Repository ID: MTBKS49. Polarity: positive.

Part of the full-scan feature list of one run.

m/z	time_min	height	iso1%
140.992	13.79	7.7e1	-
639.268	13.79	4.3e1	-
671.279	13.79	2.3e1	-
284.904	13.81	3.4e1	-
141.984	13.81	2.7e1	-
655.272	13.82	3.0e1	-
391.280	13.82	3.0e1	-
733.556	13.82	2.9e1	-
133.974	13.82	2.9e1	-
297.081	13.82	2.4e1	-
615.396	13.83	6.0e1	-
381.239	13.84	3.0e1	-
614.474	13.84	2.8e1	-
732.562	13.85	6.1e1	-
186.981	13.85	4.3e1	-
634.411	13.85	3.7e1	-
595.454	13.85	2.3e1	-
617.416	13.86	6.6e1	56
757.461	13.86	2.8e1	-
317.203	13.86	2.6e1	-
613.487	13.86	2.3e1	-
113.016	13.87	2.3e1	-
100.958	13.87	2.3e1	-
615.407	13.88	7.3e1	-
382.248	13.89	2.5e1	-
633.406	13.89	8.3e1	-
263.232	13.89	5.7e1	-
223.985	13.89	4.4e1	-
383.246	13.89	3.8e1	-
142.988	13.89	2.6e1	-
617.408	13.90	5.9e1	-
391.273	13.90	3.2e1	-
328.263	13.90	2.7e1	-
284.909	13.91	3.0e1	-
600.408	13.92	2.9e1	-
145.955	13.94	4.9e1	-
245.875	13.97	5.2e1	-
649.405	13.97	3.2e1	-
383.255	13.97	2.7e1	-
399.296	13.98	4.3e1	-
